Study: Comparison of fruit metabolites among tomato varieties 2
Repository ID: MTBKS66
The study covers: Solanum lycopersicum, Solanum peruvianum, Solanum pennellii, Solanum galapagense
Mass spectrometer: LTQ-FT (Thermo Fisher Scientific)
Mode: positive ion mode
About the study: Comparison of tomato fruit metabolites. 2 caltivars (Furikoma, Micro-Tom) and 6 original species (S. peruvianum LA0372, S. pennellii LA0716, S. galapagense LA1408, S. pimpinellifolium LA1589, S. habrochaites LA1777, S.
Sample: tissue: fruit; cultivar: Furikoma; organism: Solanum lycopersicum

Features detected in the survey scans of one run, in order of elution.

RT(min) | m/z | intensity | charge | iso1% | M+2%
3.36 | 843.464 | 5.1e3 | - | - | -
3.39 | 641.277 | 3.8e3 | - | - | -
3.44 | 1125.694 | 6.5e3 | - | - | -
3.44 | 818.396 | 3.5e3 | - | - | -
3.50 | 378.031 | 5.7e3 | - | - | -
3.58 | 1219.590 | 5.2e3 | - | - | -
3.61 | 610.264 | 7.2e3 | - | - | -
3.61 | 571.330 | 4.3e3 | - | - | -
3.61 | 359.752 | 4.2e3 | - | - | -
3.64 | 1361.788 | 6.9e3 | - | - | -
3.64 | 821.418 | 3.7e3 | - | - | -
3.72 | 611.278 | 8.3e3 | - | - | -
3.75 | 1361.277 | 7.8e3 | - | - | -
3.78 | 1218.511 | 2.5e3 | - | - | -
3.80 | 377.043 | 6.0e3 | - | - | -
3.83 | 269.948 | 1.3e4 | - | - | -
3.83 | 558.922 | 7.6e3 | - | - | -
3.83 | 835.416 | 7.2e3 | - | - | -
3.83 | 269.812 | 6.8e3 | - | - | -
3.83 | 843.460 | 6.7e3 | - | - | -
3.83 | 215.849 | 6.6e3 | - | - | -
3.83 | 266.958 | 5.8e3 | - | - | -
3.83 | 265.951 | 4.4e3 | - | - | -
3.86 | 539.609 | 6.7e3 | - | - | -
3.86 | 269.808 | 6.0e3 | - | - | -
3.86 | 1217.511 | 3.8e3 | - | - | -
3.86 | 610.241 | 3.0e3 | - | - | -
3.89 | 821.918 | 4.4e3 | - | - | -
3.95 | 378.030 | 5.0e3 | - | - | -
3.97 | 810.972 | 2.7e3 | - | - | -
4.09 | 608.270 | 5.5e3 | - | - | -
4.12 | 1495.782 | 5.5e3 | - | - | -
4.12 | 307.989 | 5.3e3 | - | - | -
4.14 | 380.033 | 1.5e4 | - | - | -
4.14 | 837.378 | 5.4e3 | - | - | -
4.14 | 359.741 | 5.1e3 | - | - | -
4.14 | 1124.646 | 3.9e3 | - | - | -
4.14 | 811.888 | 3.8e3 | - | - | -
4.20 | 612.291 | 1.0e4 | - | - | -
4.20 | 1080.558 | 8.9e3 | - | - | -
4.20 | 1102.667 | 6.9e3 | - | - | -
4.20 | 553.253 | 6.7e3 | 3 | 69 | -
4.20 | 811.873 | 3.9e3 | - | - | -
4.23 | 312.999 | 1.8e4 | - | - | -
4.23 | 307.991 | 8.5e3 | 1 | 27 | -
4.23 | 821.912 | 8.2e3 | - | - | -
4.23 | 609.210 | 5.4e3 | - | - | -
4.23 | 1217.606 | 3.3e3 | - | - | -
4.23 | 312.004 | 2.8e3 | - | - | -
4.26 | 1119.732 | 1.1e4 | - | - | -
4.26 | 1217.511 | 5.5e3 | - | - | -
4.26 | 818.984 | 5.0e3 | - | - | -
4.26 | 570.818 | 3.4e3 | - | - | -
4.28 | 540.614 | 2.1e4 | 3 | 101 | -
4.28 | 1360.768 | 1.1e4 | 2 | 228 | -
4.28 | 641.273 | 7.4e3 | - | - | -
4.28 | 810.474 | 5.6e3 | 2 | 116 | -
4.31 | 810.938 | 3.5e4 | 2 | 57 | -
4.31 | 570.327 | 2.5e4 | 2 | 76 | -
4.31 | 1139.658 | 1.9e4 | 1 | 76 | 29
4.31 | 811.905 | 1.5e4 | - | - | -
4.31 | 625.278 | 1.5e4 | - | - | -
4.31 | 415.199 | 1.5e4 | - | - | -
4.31 | 1103.708 | 1.4e4 | - | - | -
4.31 | 811.372 | 1.3e4 | - | - | -
4.31 | 558.587 | 1.1e4 | 3 | 83 | -
4.31 | 810.953 | 1.1e4 | 2 | 49 | -
4.31 | 547.937 | 9.4e3 | - | - | -
4.31 | 379.039 | 9.0e3 | - | - | -
4.31 | 1125.691 | 8.1e3 | - | - | -
4.31 | 579.271 | 7.7e3 | - | - | -
4.31 | 309.989 | 7.6e3 | - | - | -
4.31 | 810.791 | 6.1e3 | - | - | -
4.31 | 578.312 | 6.0e3 | - | - | -
4.31 | 810.771 | 5.4e3 | - | - | -
4.31 | 309.986 | 5.0e3 | - | - | -
4.31 | 1118.691 | 3.8e3 | - | - | -
4.34 | 1118.728 | 2.1e4 | - | - | -
4.34 | 380.033 | 1.9e4 | - | - | -
4.34 | 313.992 | 1.8e4 | - | - | -
4.34 | 1114.558 | 1.4e4 | 2 | 177 | -
4.34 | 1101.663 | 1.0e4 | - | - | -
4.34 | 539.623 | 8.0e3 | - | - | -
4.34 | 818.397 | 8.0e3 | - | - | -
4.34 | 819.920 | 7.9e3 | - | - | -
4.34 | 609.217 | 7.1e3 | - | - | -
4.34 | 1123.643 | 7.1e3 | - | - | -
4.34 | 235.176 | 6.8e3 | - | - | -
4.34 | 570.317 | 3.5e3 | - | - | -
4.34 | 818.380 | 3.0e3 | - | - | -
4.40 | 610.318 | 4.0e3 | - | - | -
4.40 | 610.243 | 3.6e3 | - | - | -
4.40 | 308.009 | 3.4e3 | - | - | -
4.42 | 837.383 | 4.6e3 | - | - | -
4.45 | 215.848 | 4.4e3 | - | - | -
4.50 | 1140.672 | 7.0e3 | - | - | -
4.53 | 265.956 | 3.3e4 | 1 | 13 | -
4.58 | 1115.082 | 6.6e3 | - | - | -
4.64 | 1101.688 | 6.1e3 | - | - | -
4.67 | 1123.700 | 1.7e4 | - | - | -
4.67 | 610.316 | 3.6e3 | - | - | -
4.70 | 309.006 | 3.2e4 | - | - | -
4.72 | 835.418 | 7.4e3 | - | - | -
4.72 | 269.812 | 5.6e3 | - | - | -
4.72 | 821.908 | 4.7e3 | - | - | -
4.72 | 380.028 | 3.0e3 | - | - | -
4.75 | 1217.575 | 2.0e4 | - | - | -
4.75 | 1361.775 | 7.7e3 | - | - | -
4.75 | 269.808 | 6.8e3 | - | - | -
4.75 | 310.998 | 5.7e3 | - | - | -
4.75 | 1218.513 | 5.0e3 | - | - | -
4.75 | 608.275 | 4.0e3 | - | - | -
4.78 | 311.002 | 3.5e4 | - | - | -
4.81 | 547.940 | 4.1e3 | - | - | -
4.83 | 1361.293 | 5.9e3 | - | - | -
4.89 | 821.417 | 4.9e3 | - | - | -
4.95 | 553.602 | 1.5e4 | - | - | -
4.95 | 307.991 | 3.3e3 | - | - | -
4.95 | 610.317 | 2.8e3 | - | - | -
4.98 | 269.949 | 1.4e4 | - | - | -
4.98 | 377.042 | 6.8e3 | - | - | -
4.98 | 818.396 | 6.1e3 | - | - | -
4.98 | 570.316 | 5.4e3 | - | - | -
4.98 | 810.973 | 4.3e3 | - | - | -
5.00 | 609.241 | 9.5e3 | - | - | -
5.00 | 269.811 | 4.2e3 | - | - | -
5.03 | 265.955 | 3.5e4 | - | - | -
5.03 | 553.588 | 5.3e3 | - | - | -
5.09 | 811.387 | 1.2e4 | - | - | -
5.09 | 1219.574 | 6.6e3 | - | - | -
5.09 | 379.040 | 6.3e3 | - | - | -
5.09 | 578.314 | 6.2e3 | - | - | -
5.09 | 359.742 | 5.9e3 | - | - | -
5.09 | 1217.512 | 3.6e3 | - | - | -
5.12 | 236.184 | 2.9e4 | - | - | -
5.12 | 235.179 | 2.2e4 | - | - | -
5.12 | 812.421 | 1.3e4 | - | - | -
5.12 | 376.035 | 6.3e3 | - | - | -
5.12 | 310.047 | 2.8e3 | - | - | -
5.15 | 269.813 | 5.8e3 | - | - | -
5.15 | 265.951 | 5.2e3 | - | - | -
5.15 | 1495.780 | 5.1e3 | - | - | -
5.18 | 810.382 | 3.2e4 | - | - | -
5.18 | 415.449 | 6.5e3 | - | - | -
5.18 | 1080.893 | 4.9e3 | - | - | -
5.24 | 378.031 | 6.1e3 | - | - | -
5.27 | 215.848 | 4.8e3 | - | - | -
5.30 | 269.948 | 1.3e4 | - | - | -
5.30 | 539.620 | 7.7e3 | - | - | -
5.30 | 539.607 | 5.4e3 | - | - | -
5.33 | 553.266 | 1.8e4 | - | - | -
5.33 | 1217.575 | 1.7e4 | - | - | -
5.33 | 359.750 | 7.6e3 | - | - | -
5.36 | 835.419 | 4.1e3 | - | - | -
5.39 | 539.627 | 6.0e3 | - | - | -
5.39 | 553.935 | 5.7e3 | - | - | -
5.45 | 265.951 | 4.7e3 | - | - | -
5.48 | 378.031 | 6.4e3 | - | - | -
5.57 | 380.033 | 1.6e4 | - | - | -
5.57 | 312.999 | 1.6e4 | - | - | -
5.57 | 359.748 | 7.6e3 | - | - | -
5.57 | 578.313 | 7.5e3 | - | - | -
5.57 | 1123.642 | 7.5e3 | - | - | -
5.57 | 829.875 | 5.5e3 | - | - | -
5.57 | 312.004 | 5.0e3 | - | - | -
5.61 | 1115.057 | 1.9e4 | - | - | -
5.61 | 1139.655 | 1.9e4 | - | - | -
5.61 | 307.989 | 5.9e3 | - | - | -
5.64 | 1360.764 | 1.3e4 | - | - | -
5.64 | 224.945 | 5.5e3 | - | - | -
5.67 | 829.372 | 4.4e3 | - | - | -
5.73 | 1219.563 | 1.3e4 | - | - | -
5.73 | 415.198 | 9.9e3 | - | - | -
5.73 | 1080.556 | 9.3e3 | - | - | -
5.73 | 830.394 | 9.2e3 | - | - | -
5.73 | 268.954 | 8.8e3 | - | - | -
5.73 | 548.271 | 8.7e3 | - | - | -
5.73 | 818.899 | 8.2e3 | - | - | -
5.73 | 553.251 | 7.0e3 | - | - | -
5.73 | 984.315 | 6.6e3 | - | - | -
5.73 | 811.940 | 6.3e3 | - | - | -
5.76 | 1361.767 | 1.6e4 | - | - | -
5.76 | 625.277 | 1.2e4 | - | - | -
5.76 | 814.989 | 5.5e3 | - | - | -
5.76 | 570.817 | 4.4e3 | - | - | -
5.76 | 1115.023 | 2.8e3 | - | - | -
5.79 | 236.184 | 2.7e4 | - | - | -
5.79 | 1119.730 | 1.5e4 | - | - | -
5.79 | 307.993 | 1.5e4 | - | - | -
5.79 | 819.919 | 8.3e3 | - | - | -
5.79 | 608.269 | 7.4e3 | - | - | -
5.79 | 810.314 | 5.5e3 | - | - | -
5.79 | 811.871 | 4.5e3 | - | - | -
5.79 | 311.005 | 2.8e3 | - | - | -
5.82 | 810.840 | 1.6e4 | - | - | -
5.82 | 312.998 | 1.4e4 | - | - | -
5.82 | 309.990 | 1.2e4 | - | - | -
5.82 | 1217.514 | 6.1e3 | - | - | -
5.82 | 609.193 | 4.1e3 | - | - | -
5.85 | 1140.659 | 1.4e4 | - | - | -
